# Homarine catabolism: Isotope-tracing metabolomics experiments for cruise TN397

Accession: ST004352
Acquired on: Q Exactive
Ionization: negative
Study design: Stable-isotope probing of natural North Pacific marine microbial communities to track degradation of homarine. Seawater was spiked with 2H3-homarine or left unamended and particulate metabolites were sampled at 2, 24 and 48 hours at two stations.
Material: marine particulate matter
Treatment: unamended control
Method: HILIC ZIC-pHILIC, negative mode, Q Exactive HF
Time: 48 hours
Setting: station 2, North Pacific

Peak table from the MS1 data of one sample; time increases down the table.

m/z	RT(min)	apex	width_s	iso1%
223.1701	1.32	2.3e5	8	-
315.1969	1.32	1.2e5	12	-
287.0327	1.32	1.1e5	5	-
417.0228	1.32	9.1e4	6	-
365.2701	1.32	9.1e4	14	-
257.2122	1.32	9.0e4	9	-
239.1289	1.32	8.5e4	8	-
239.1400	1.32	8.4e4	67	-
287.1658	1.32	7.6e4	9	-
229.1962	1.32	7.5e4	9	-
277.1447	1.32	7.0e4	15	-
221.1545	1.33	2.9e5	9	-
331.1919	1.33	2.0e5	15	-
213.1859	1.33	1.4e5	8	-
325.2025	1.33	1.4e5	32	-
208.0591	1.33	1.1e5	6	-
295.2280	1.33	9.9e4	8	-
309.1712	1.33	9.5e4	13	-
168.9887	1.33	9.1e4	4	-
207.0513	1.33	8.9e4	9	-
319.2283	1.33	7.1e4	5	-
95.9750	1.33	5.8e4	6	-
170.9962	1.33	5.8e4	28	-
277.1812	1.33	4.9e4	7	-
239.1129	1.33	4.0e4	6	-
293.1762	1.35	4.1e5	9	16
337.2389	1.35	3.6e5	13	-
359.2232	1.35	3.2e5	12	-
293.2125	1.35	2.0e5	11	-
237.0356	1.35	1.6e5	5	-
353.0103	1.35	8.0e4	7	-
248.7663	1.35	6.1e4	12	-
117.9277	1.35	5.8e4	18	-
357.2075	1.35	5.6e4	8	-
115.0026	1.35	5.3e4	23	-
297.2438	1.35	5.0e4	7	-
115.0058	1.35	4.4e4	11	-
315.1608	1.35	3.9e4	9	-
305.1761	1.36	1.6e5	11	-
219.1389	1.36	1.3e5	6	-
285.2073	1.36	1.0e5	12	-
241.1810	1.36	7.4e4	13	-
269.2126	1.38	3.7e5	12	19
205.1230	1.38	3.1e5	7	-
197.1544	1.38	1.8e5	6	-
215.1651	1.38	1.7e5	8	-
195.0510	1.38	1.3e5	7	-
273.0029	1.38	1.3e5	5	-
313.1814	1.38	1.2e5	10	-
324.2266	1.38	1.0e5	19	-
248.0802	1.38	9.8e4	12	-
231.1390	1.38	8.3e4	9	-
249.1496	1.38	5.8e4	6	-
108.0445	1.38	4.8e4	22	-
193.1229	1.39	2.7e5	6	-
267.1968	1.39	2.6e5	9	-
185.1542	1.39	2.5e5	7	-
307.1919	1.39	2.2e5	10	-
259.1918	1.39	2.0e5	8	-
265.1813	1.39	1.7e5	8	-
355.2495	1.39	1.7e5	13	-
353.2337	1.39	1.5e5	15	-
335.2233	1.39	1.5e5	13	-
195.1386	1.39	1.4e5	7	-
191.1073	1.39	1.2e5	7	-
338.2423	1.39	1.1e5	10	-
360.2266	1.39	8.9e4	13	-
297.1708	1.39	6.8e4	10	-
227.1805	1.39	6.6e4	7	-
329.1761	1.39	6.3e4	19	-
321.1710	1.39	5.9e4	12	-
295.1919	1.39	5.5e4	10	-
157.0115	1.39	5.5e4	25	-
139.0168	1.39	5.4e4	5	-
271.2280	1.39	4.9e4	7	-
194.0432	1.41	2.6e5	8	-
61.0271	1.41	1.1e5	39	-
311.1867	1.41	1.1e5	9	-
179.0707	1.41	1.0e5	5	-
375.2181	1.41	7.8e4	14	-
245.1548	1.41	6.1e4	9	-
181.1228	1.41	5.2e4	8	-
118.9915	1.42	2.0e5	5	-
187.1335	1.42	1.2e5	8	-
200.0938	1.42	1.2e5	29	-
243.1966	1.42	1.1e5	10	-
114.9351	1.42	8.5e4	17	-
147.0304	1.42	7.1e4	17	-
345.1712	1.42	6.1e4	14	-
119.0104	1.42	4.8e4	5	-
110.0712	1.42	4.6e4	6	-
349.2025	1.44	2.5e5	13	26
169.1227	1.44	1.1e5	8	-
78.9177	1.44	8.1e4	10	-
253.1448	1.44	6.3e4	10	-
112.0142	1.44	5.4e4	17	-
211.0736	1.44	3.8e4	11	-
186.0779	1.46	3.5e5	10	-
65.9974	1.46	3.0e5	7	-
309.2076	1.46	3.0e5	11	-
172.0622	1.46	2.9e5	9	-
108.0192	1.46	2.7e5	7	-
134.0714	1.46	2.6e5	7	-
93.0083	1.46	2.6e5	11	-
177.0776	1.46	2.5e5	9	-
377.2337	1.46	2.4e5	11	25
146.0715	1.46	2.3e5	22	-
149.0461	1.46	2.2e5	10	-
161.0826	1.46	2.0e5	8	-
104.0243	1.46	1.9e5	8	-
123.0666	1.46	1.8e5	12	-
84.0192	1.46	1.7e5	9	-
173.1177	1.46	1.5e5	6	-
347.1867	1.46	1.5e5	13	-
160.0509	1.46	1.5e5	10	-
148.0620	1.46	1.4e5	23	-
158.0465	1.46	1.4e5	30	-
146.0351	1.46	1.2e5	49	-
151.0617	1.46	1.1e5	12	-
213.0889	1.46	1.0e5	6	-
119.0354	1.46	9.8e4	9	-
117.0195	1.46	9.7e4	14	-
188.0574	1.46	9.3e4	7	-
134.0588	1.46	9.3e4	10	-
115.0502	1.46	8.1e4	7	-
204.0887	1.46	8.1e4	26	-
363.1815	1.46	7.9e4	17	-
80.0242	1.46	7.8e4	13	-
121.0590	1.46	7.3e4	10	-
213.1495	1.46	6.4e4	11	-
176.0824	1.46	6.4e4	34	-
94.0035	1.46	6.3e4	10	-
96.0444	1.46	5.9e4	7	-
214.6095	1.46	5.7e4	9	-
146.0239	1.46	4.5e4	11	-
178.0728	1.46	4.2e4	7	-
76.9868	1.47	3.8e5	5	-
167.1071	1.47	3.8e5	6	-
165.0914	1.47	1.9e5	7	-
211.1337	1.47	9.8e4	9	-
313.1449	1.47	9.4e4	12	-
61.9982	1.47	8.6e4	6	-
123.0190	1.47	7.9e4	26	-
110.0237	1.47	6.3e4	9	-
206.5589	1.47	6.1e4	6	-
61.0021	1.49	1.2e5	6	-
288.9978	1.49	1.0e5	6	-
221.0818	1.49	5.1e4	5	-
189.6180	1.50	9.9e4	7	-
61.0367	1.50	7.1e4	18	-
68.0243	1.50	6.2e4	20	-
310.2108	1.50	6.0e4	13	-
177.0915	1.52	2.6e5	7	-
327.2179	1.52	1.4e5	10	-
199.1336	1.52	1.3e5	9	-
365.1976	1.52	1.1e5	10	-
155.1070	1.52	7.6e4	7	-
431.2332	1.52	6.0e4	12	-
225.0074	1.53	2.7e5	7	-
163.0757	1.53	1.5e5	10	-
311.1405	1.53	7.6e4	9	-
185.1179	1.53	7.1e4	20	-
319.1401	1.55	3.9e5	8	-
208.9897	1.55	1.2e5	6	-
159.1020	1.55	8.0e4	12	-
221.1180	1.55	7.3e4	13	-
228.0888	1.55	7.0e4	16	-
197.1180	1.55	5.1e4	6	-
381.1920	1.55	4.2e4	6	-
61.1153	1.56	2.8e5	9	-
151.0756	1.56	1.3e5	7	-
173.0225	1.56	1.0e5	8	-
281.1760	1.56	8.0e4	16	-
277.1460	1.56	5.1e4	5	-
193.0138	1.56	4.5e4	7	-
277.1560	1.58	4.0e5	8	14
179.0344	1.58	1.4e5	7	-
61.0040	1.58	9.9e4	15	-
375.1663	1.60	1.1e5	7	-
479.7911	1.60	4.6e4	7	-
223.1335	1.60	4.2e4	8	-
141.0912	1.61	2.2e5	7	-
183.1021	1.61	1.4e5	10	-
93.0447	1.61	8.3e4	9	-
125.0962	1.61	7.7e4	7	-
143.0354	1.61	7.2e4	42	-
131.0435	1.61	6.4e4	42	-
329.2335	1.61	5.3e4	7	-
126.0299	1.61	4.2e4	21	-
134.0714	1.63	2.0e5	11	-
214.9685	1.63	2.0e5	6	-
104.0243	1.63	1.3e5	19	-
202.0731	1.63	1.1e5	13	-
94.0400	1.63	1.0e5	23	-
114.9351	1.63	7.8e4	18	-
187.0732	1.63	7.2e4	27	-
116.9334	1.63	5.4e4	30	-
110.0237	1.63	5.4e4	16	-
150.0300	1.63	5.0e4	11	-
393.2286	1.63	3.9e4	8	-
